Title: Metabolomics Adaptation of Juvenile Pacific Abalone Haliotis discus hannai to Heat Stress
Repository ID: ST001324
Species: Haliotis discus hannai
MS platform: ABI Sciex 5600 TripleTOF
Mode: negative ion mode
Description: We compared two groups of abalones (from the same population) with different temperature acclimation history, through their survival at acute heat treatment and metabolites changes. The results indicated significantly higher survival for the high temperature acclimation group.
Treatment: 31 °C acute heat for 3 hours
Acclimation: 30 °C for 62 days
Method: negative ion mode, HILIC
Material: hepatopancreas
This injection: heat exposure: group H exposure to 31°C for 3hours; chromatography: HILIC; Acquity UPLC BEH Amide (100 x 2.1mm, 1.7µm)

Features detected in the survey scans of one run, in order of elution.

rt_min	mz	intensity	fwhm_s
7.35	399.111	8.0e3	7
7.35	336.033	1.9e3	13
7.36	898.307	3.0e3	5
7.36	261.086	2.0e3	6
7.38	846.346	2.6e3	4
7.38	673.223	2.4e3	4
7.38	622.163	1.8e3	4
7.40	503.188	1.4e4	7
7.40	495.088	1.1e4	3
7.40	368.101	4.1e3	6
7.40	175.034	1.8e3	6
7.40	247.069	1.7e3	3
7.40	602.261	1.6e3	4
7.42	370.088	4.7e3	6
7.42	391.069	2.0e3	5
7.42	733.268	1.9e3	3
7.44	644.200	1.8e3	4
7.46	859.287	1.5e3	5
7.47	498.078	4.2e3	4
7.48	709.199	5.3e3	4
7.48	289.129	5.0e3	4
7.48	777.273	1.8e3	4
7.50	474.079	3.0e3	5
7.50	320.162	2.2e3	54
7.51	869.325	4.6e3	4
7.51	502.349	1.5e3	42
7.52	629.273	2.1e3	4
7.52	517.168	1.6e3	5
7.52	523.687	1.5e3	3
7.52	464.089	1.5e3	2
7.54	468.153	2.4e3	4
7.56	620.145	4.0e3	3
7.56	391.068	1.6e3	3
7.59	1119.480	1.6e3	4
7.60	846.347	3.3e3	11
7.60	663.233	1.6e3	6
7.62	505.142	1.6e4	5
7.62	941.377	9.0e3	4
7.62	846.342	5.0e3	6
7.62	470.183	1.7e3	6
7.62	775.379	1.5e3	4
7.63	425.101	1.6e4	5
7.63	513.135	4.8e3	3
7.63	259.035	3.0e3	11
7.63	367.069	2.4e3	7
7.63	433.268	1.5e3	14
7.64	1042.487	3.4e3	5
7.64	896.457	2.7e3	4
7.64	480.123	2.0e3	4
7.64	610.143	2.0e3	5
7.64	674.721	1.9e3	3
7.67	496.120	4.7e3	4
7.68	497.103	6.8e3	3
7.68	467.091	1.8e3	13
7.70	592.211	1.7e3	4
7.71	456.591	2.0e3	3
7.71	825.297	1.9e3	9
7.71	891.390	1.6e3	3
7.72	479.175	6.9e3	5
7.72	525.099	1.9e3	6
7.74	549.078	2.6e3	3
7.75	832.142	1.4e4	3
7.75	854.125	2.2e3	3
7.75	501.208	1.5e3	2
7.76	772.259	5.6e3	4
7.76	168.051	3.8e3	13
7.78	582.148	1.7e3	3
7.79	371.237	4.1e3	88
7.79	497.104	3.2e3	5
7.79	404.150	2.9e3	2
7.79	461.176	2.8e3	4
7.79	244.131	2.6e3	95
7.79	242.092	1.9e3	12
7.79	735.259	1.7e3	3
7.79	475.192	1.6e3	4
7.79	1188.554	1.6e3	4
7.80	258.148	3.6e3	62
7.80	675.197	3.3e3	4
7.80	587.176	2.4e3	3
7.80	390.134	2.1e3	2
7.80	357.221	1.5e3	90
7.84	972.350	2.1e3	2
7.86	632.112	5.2e3	4
7.86	526.131	4.7e3	4
7.86	316.559	2.3e3	3
7.86	656.110	2.3e3	3
7.86	574.758	1.5e3	3
7.88	689.302	1.2e4	3
7.88	549.097	2.9e3	4
7.89	554.151	3.3e3	3
7.91	305.085	2.9e3	2
7.91	421.095	1.4e3	4
7.92	728.250	8.8e3	5
7.92	725.273	3.8e3	4
7.92	503.185	3.0e3	4
7.92	605.225	1.9e3	3
7.92	747.257	1.6e3	3
7.93	545.202	2.5e3	3
7.93	671.129	2.5e3	3
7.93	701.229	1.6e3	4
7.95	1059.385	3.1e3	3
7.96	934.325	2.9e3	4
7.96	157.013	2.9e3	105
7.96	533.201	1.5e3	2
7.97	334.167	2.8e3	56
7.99	545.126	3.5e3	3
8.01	560.761	2.2e3	3
8.04	553.753	2.9e3	2
8.04	156.085	2.7e3	6
8.04	369.216	2.6e3	4
8.04	255.120	2.1e3	24
8.04	808.153	1.8e3	3
8.04	673.144	1.5e3	3
8.05	810.170	4.8e3	2
8.05	980.410	1.6e3	3
8.07	693.210	4.3e3	2
8.09	703.158	5.4e3	4
8.10	816.432	2.1e3	3
8.13	890.311	6.3e3	4
8.13	665.251	2.4e3	4
8.13	885.339	1.5e3	3
8.13	1001.437	1.5e3	4
8.14	887.336	4.3e3	3
8.15	830.447	8.3e3	3
8.20	145.104	4.4e3	7
8.26	989.373	6.6e3	6
8.26	1049.400	3.2e3	5
8.33	483.343	3.5e3	40
8.34	313.229	1.5e3	43
8.36	327.245	4.2e3	50
8.38	1151.437	6.3e3	3
8.42	370.253	1.2e4	46
8.42	356.236	4.8e3	49
8.42	273.159	2.5e3	53
8.42	229.131	1.8e3	54
8.43	342.220	1.6e3	88
8.46	243.147	6.2e3	61
8.47	502.350	2.4e3	41
8.51	433.270	2.7e3	43
8.51	448.263	1.5e3	30
8.55	432.268	1.2e4	39
8.55	369.269	2.6e3	92
8.55	530.346	1.8e3	51
8.64	166.992	3.4e3	87
8.71	175.001	2.5e3	116
9.32	217.013	5.7e3	124
9.39	144.073	2.1e3	78
9.46	214.155	1.5e3	87
9.54	141.023	5.9e3	70
9.55	194.915	5.3e3	82
9.55	511.376	3.0e3	92
9.55	156.951	1.5e3	16
9.56	232.936	8.3e3	67
9.56	451.351	7.4e3	91
9.56	487.330	4.1e3	14
9.56	174.963	1.6e3	14
9.57	155.954	2.4e3	71
9.58	136.943	5.5e3	73
9.58	285.196	4.6e3	93
9.58	173.966	2.7e3	73
9.58	292.906	2.2e3	52
9.58	313.946	1.6e3	67
9.58	233.936	1.5e3	67
9.60	225.172	1.1e4	42
9.60	197.004	2.6e3	92
9.92	336.915	2.8e3	35
10.02	241.229	1.8e3	21
10.04	256.249	4.1e3	34
10.07	300.967	3.9e3	85
10.08	258.934	7.4e3	33
10.13	239.071	2.6e3	22
10.17	339.944	2.5e3	35
10.24	198.964	1.6e3	34
10.30	224.094	3.3e3	122
10.37	297.062	2.7e3	41
10.49	331.283	1.6e3	90
10.71	298.171	1.7e3	35
10.72	241.167	2.8e3	39
10.75	249.987	2.2e3	104
10.77	297.061	2.6e3	8
10.79	248.093	1.8e3	33
10.81	236.116	1.5e3	23
10.83	241.230	2.3e3	1
10.84	221.163	1.5e3	21
10.88	297.061	2.1e3	4
10.89	241.167	2.7e3	4
10.90	340.220	2.8e3	64
10.92	327.197	2.1e3	39
10.94	313.180	1.6e3	29
10.98	119.981	1.6e3	56
10.99	248.090	1.7e3	2
11.00	241.228	2.6e3	3
11.00	241.167	2.9e3	7
11.00	221.164	1.5e3	8
11.05	297.061	2.1e3	9
11.05	269.262	2.0e3	46
11.06	271.017	2.0e3	61
11.07	143.114	4.2e3	70
11.08	241.167	2.6e3	2
11.09	297.062	1.8e3	10
11.10	327.197	2.0e3	8
11.12	214.174	1.9e3	94
11.13	241.229	2.7e3	3
11.15	253.229	1.6e3	32
11.16	143.114	4.5e3	3
11.17	281.978	1.4e3	6
11.17	248.092	2.0e3	15
11.20	227.213	5.2e3	58
11.24	241.229	2.9e3	6
11.28	313.180	1.7e3	6
11.29	207.022	1.5e3	61
11.34	313.183	1.5e3	3
11.36	98.959	1.6e3	18
11.36	143.089	4.4e3	8
11.37	297.062	1.7e3	4
11.41	143.114	4.5e3	11
11.41	119.952	1.6e3	13
11.42	327.198	2.1e3	18
11.45	269.263	1.9e3	5
11.46	297.061	1.9e3	6
11.55	327.199	2.1e3	2
11.55	188.948	1.7e3	23
11.61	249.987	2.1e3	27
11.61	297.062	1.9e3	1
11.63	261.150	3.4e3	41
11.65	249.985	1.5e3	3
11.70	214.176	1.5e3	2
11.75	297.062	1.7e3	2
11.79	261.152	3.0e3	4
11.81	309.189	3.1e3	2
11.82	514.350	1.7e3	15
11.83	281.978	1.7e3	19
11.90	327.197	2.4e3	27
11.90	297.061	1.5e3	5
